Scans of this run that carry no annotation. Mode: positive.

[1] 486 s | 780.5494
strong (>30%): 780.5483
medium (5-30%): 264.2682 597.4822 721.4736
weak (<5%): 146.9823 184.0727 354.3744 575.5018 600.6047 602.6235 618.6137 643.5221 721.5653 745.6287

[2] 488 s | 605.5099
strong (>30%): 605.5096
weak (<5%): 223.0519 237.1065 267.2590 271.2043 279.1138 335.1750 549.2529 555.5665 573.5309 573.5648 587.5775 603.5950

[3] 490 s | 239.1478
strong (>30%): 105.0332 163.0747
medium (5-30%): 57.0741 59.0508 59.0615 77.0401 79.0557 80.9485 85.0413 89.0638 102.1291 110.0255 133.0853 149.0675 155.0438 169.0993 180.9786 197.0930 222.1412 224.1308
weak (<5%): 58.0684 110.0969 127.0484 135.0800 170.0758

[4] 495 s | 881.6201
strong (>30%): 823.6642 881.6231
medium (5-30%): 640.5968 764.5904
weak (<5%): 641.6027 765.5938 824.6680

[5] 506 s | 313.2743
strong (>30%): 91.0548 149.0228 313.2726
medium (5-30%): 205.0842
weak (<5%): 57.0742 65.0430 71.0880 83.0874 92.0593 95.0873 109.1025 121.0290 210.9300 239.0725 239.2355 253.2169 257.2414

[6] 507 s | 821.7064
strong (>30%): 821.7056
medium (5-30%): 638.6402 762.5773 762.6340
weak (<5%): 184.0724 608.6248 614.6230 638.5804 819.0489

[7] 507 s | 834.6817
strong (>30%): 834.6727
medium (5-30%): 184.0730
weak (<5%): 392.3902 518.8599 614.6236 632.6307 651.5285 651.5819 775.5178 775.5738 775.5983 794.5688 805.1379 805.6382 831.9666

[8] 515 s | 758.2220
strong (>30%): 758.2206
medium (5-30%): 281.0506 341.0171 355.0696 415.0364 429.0882 503.1068
weak (<5%): 147.0650 149.0445 184.0723 207.0311 221.0837 225.0424 266.9987 295.1020 299.0618 326.9652 359.0276 369.1226 475.0022 741.1949 755.7792

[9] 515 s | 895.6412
strong (>30%): 837.6812 895.6385
medium (5-30%): 654.6151 778.6080 810.5981

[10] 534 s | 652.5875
strong (>30%): 652.5888
medium (5-30%): 634.6373
weak (<5%): 264.2685 265.2722 266.2722 309.2760 592.3896 617.6147 617.6428 635.3828 635.5999 635.6259 650.4948

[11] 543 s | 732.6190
strong (>30%): 732.6163
medium (5-30%): 120.9951 184.0724 193.0170 373.2761 463.3090 715.5914
weak (<5%): 99.1172 102.9841 175.0090 184.0880 185.0770 211.0278 253.2852 369.3492 370.3541 445.2977 579.5349 630.5353 647.5445 648.5488 654.7172 672.5857 690.5962 714.5403 714.6810 714.7056

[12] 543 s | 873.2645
strong (>30%): 873.2651
medium (5-30%): 59.0622 615.4914 786.6036 813.5117 838.6956 841.7940
weak (<5%): 184.0722 723.3401 753.3836 786.6326 813.3506 813.3990 813.4368 813.4875 815.5941 837.2815

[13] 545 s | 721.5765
strong (>30%): 721.5762
medium (5-30%): 397.2733
weak (<5%): 59.0627 347.2934 451.2185 579.5355 580.5382

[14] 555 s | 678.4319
strong (>30%): 643.6375
medium (5-30%): 361.3563 362.3581 642.6357 664.6489
weak (<5%): 360.3517 363.3606 641.6277 661.6479

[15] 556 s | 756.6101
strong (>30%): 696.5850 756.6068
medium (5-30%): 337.2417 355.2519
weak (<5%): 184.0738 360.3546 397.2923 416.3098 636.5316 714.5973

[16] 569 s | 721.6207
strong (>30%): 721.6241
medium (5-30%): 59.0620 451.2184 580.5399 689.5793
weak (<5%): 184.0726 321.2453 343.0617 347.2945 397.2746 595.3328 662.1287 704.6908 719.1772

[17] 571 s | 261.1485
strong (>30%): 98.9757 99.9793 140.0022 159.0324
medium (5-30%): 79.0558 95.0904 121.1027 141.0017 149.1299 158.9959 160.0358 163.1482 177.0411 191.1783 200.9265 201.0621 201.0944 242.9726 243.1195 243.2099
weak (<5%): 67.0573 71.9524 135.1230 141.0734 177.1665 178.0456 224.9523 226.1520

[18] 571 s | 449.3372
strong (>30%): 59.0623
medium (5-30%): 125.1367 388.9674 389.1635 389.2946 431.3496 433.0734
weak (<5%): 419.3102

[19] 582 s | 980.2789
strong (>30%): 980.2783
medium (5-30%): 281.0501 355.0698 429.0880 503.1065
weak (<5%): 221.0826 266.9975 295.1032 299.0598 341.0163 369.1233 400.9850 415.0355 651.1483 663.4958 725.1564 837.6862 898.7646 920.4831 920.5604 920.6376 920.6843 920.7477 944.7382 945.7894 947.7725 963.2555 963.8310

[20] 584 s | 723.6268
strong (>30%): 723.6278
medium (5-30%): 663.4507
weak (<5%): 281.0129 452.2249 453.2315 495.2667 551.3347 591.3723 603.5468 607.3936 664.5221 688.6636 721.3398

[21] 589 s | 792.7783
strong (>30%): 792.7800
medium (5-30%): 493.4252 508.5090 519.4412 521.4560 522.5250 533.4561 536.5389 547.4716 549.4864 563.5034 575.5038 774.7698
weak (<5%): 184.0731 495.4399 507.4407 526.5189 535.4709 537.4913 540.5365 550.5552 554.5482 561.4889 603.5325 714.5821 732.5889 762.4974 790.2350

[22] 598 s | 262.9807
strong (>30%): 101.9505 104.9914 142.9730 203.1140 262.9815
medium (5-30%): 82.9992 101.0103 111.0035 132.1384 143.0202 143.0554 159.0333 160.9881 161.0657 162.0064 162.0125 180.0154 203.0299
weak (<5%): 53.0430

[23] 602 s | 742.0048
strong (>30%): 742.0074
medium (5-30%): 577.8510 659.9315
weak (<5%): 184.0722 576.8458 706.6779 723.7413 739.6282

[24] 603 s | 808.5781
strong (>30%): 808.5810
medium (5-30%): 184.0721 535.4602 537.4865 549.4858 578.5189 579.5266 625.5162 749.5104
weak (<5%): 479.4029 508.4535 509.4505 521.4531 524.5197 534.4507 538.4845 548.4736 550.4923 551.4932 563.5013 564.5164 565.5095 577.5192 593.5541 721.4675 772.7891 790.7756 791.6146

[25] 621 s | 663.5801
strong (>30%): 295.2227 369.3493 370.3517 495.2653 551.3264 607.3893
medium (5-30%): 125.1349 147.1162 161.1318 179.1803 205.1937 243.2062 259.2380 439.2025 525.8928 526.9008 544.9108 661.2864
weak (<5%): 81.0725 135.1162 201.1677 203.1814 383.1525

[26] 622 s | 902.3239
strong (>30%): 597.8624 602.5182 603.5236 902.3201
medium (5-30%): 579.5186 596.8555 601.5112 604.5369 605.5420 612.8793 613.8910 614.8942 885.7822
weak (<5%): 339.2930 573.4728 580.5177 581.5392 598.8643 601.5306 608.5739 627.5336 628.5358 629.5327 630.5408 631.5571 842.7348 894.8234 898.9046

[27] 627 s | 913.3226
strong (>30%): 608.8572 609.8636 913.3172
medium (5-30%): 610.8693 611.8752 612.8813
weak (<5%): 591.5300 592.5351 607.8491 613.8882 626.5204 879.7375 896.7758

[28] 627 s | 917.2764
strong (>30%): 612.8832 613.8897
medium (5-30%): 611.8777 614.8927
weak (<5%): 914.3847

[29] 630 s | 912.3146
strong (>30%): 591.5327 912.3146
medium (5-30%): 565.5145 593.5478 607.8523 608.8599 609.8646 610.8723 611.8768 612.8872 613.5162 625.5200 627.5308 895.7718 906.7583
weak (<5%): 203.1792 269.2260 287.2360 327.2903 339.2882 589.5189 603.5275 605.5477 606.8500 611.5062 613.8893 639.5338 894.8589

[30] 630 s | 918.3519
strong (>30%): 613.8902 918.3492
medium (5-30%): 612.8829 614.8931

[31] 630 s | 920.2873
strong (>30%): 920.2885
medium (5-30%): 613.8893 614.8936 615.8972
weak (<5%): 610.8729 612.8853 616.8974 631.8480 632.8557 902.8810 917.3209 918.2817 918.7499

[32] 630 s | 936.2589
strong (>30%): 920.2916 936.2628
medium (5-30%): 614.8918 615.8995 629.9079 630.9267 631.9259 652.5441 920.7760
weak (<5%): 611.8722 634.6071 647.8730 651.5405 652.6271 653.6035 654.6151 846.5450 894.7519 918.6417 918.8634 918.8875 920.3386 920.7526

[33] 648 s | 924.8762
strong (>30%): 924.8688
medium (5-30%): 640.5989
weak (<5%): 921.9111

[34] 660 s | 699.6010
strong (>30%): 699.6020
medium (5-30%): 579.5352 601.5155 658.6182
weak (<5%): 289.2720 290.2724 303.2289 331.2605 369.3526 370.3508 429.2383 429.2996 657.6252 697.3683

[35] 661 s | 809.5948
strong (>30%): 749.5717 809.5842
medium (5-30%): 184.0726 321.2092 369.3499 381.2299
weak (<5%): 185.0760 339.2197 403.2094 510.4601 536.4706 606.7061 626.5193 750.5155 750.5708 767.5891

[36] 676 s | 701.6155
strong (>30%): 701.6197
medium (5-30%): 660.6342
weak (<5%): 184.0727 291.2870 292.2910 305.2430 333.2042 333.2751 369.3511 370.3545 581.5421 603.5270 659.6224 669.6865 678.6483 699.3749

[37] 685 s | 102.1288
strong (>30%): 60.0834 102.1281
medium (5-30%): 58.0674 60.0465 72.0824 74.0981
weak (<5%): 57.0716 59.8959

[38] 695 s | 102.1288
strong (>30%): 60.0472 60.0839 102.1290
medium (5-30%): 58.0678 74.0982
weak (<5%): 53.0047 57.0730 72.0821

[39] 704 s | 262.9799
strong (>30%): 104.9920 262.9810
medium (5-30%): 82.9980 101.0089 101.9498 132.1382 142.9764 143.0198 143.0542 161.0639 162.0063 180.9771 203.0330 203.0750 203.1113 235.0878
weak (<5%): 86.0968 105.0248 132.0446 180.0164 202.9823 203.0484 204.9378 217.0767 219.0891 221.0849 221.1199 222.0622

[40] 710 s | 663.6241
strong (>30%): 663.6273
medium (5-30%): 439.2032 495.2647 526.8940 551.3273 607.3916
weak (<5%): 57.0711 327.0770 383.1392 525.8934 542.9188 543.9273 544.9143 561.9324 603.9798 604.0115

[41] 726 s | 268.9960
strong (>30%): 104.9922 186.9947 268.9973
medium (5-30%): 128.9525 166.9514 184.9619 194.9581 251.9683
weak (<5%): 80.9504 149.0238 208.9406 210.9283 211.0011 252.1591

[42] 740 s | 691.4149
strong (>30%): 301.1411 413.2651
medium (5-30%): 691.4204

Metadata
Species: Ovis aries
Study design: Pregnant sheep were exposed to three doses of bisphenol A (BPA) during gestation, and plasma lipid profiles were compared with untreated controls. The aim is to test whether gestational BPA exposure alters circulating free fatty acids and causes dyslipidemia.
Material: plasma
Dose: low
Treatment: gestational BPA
Project: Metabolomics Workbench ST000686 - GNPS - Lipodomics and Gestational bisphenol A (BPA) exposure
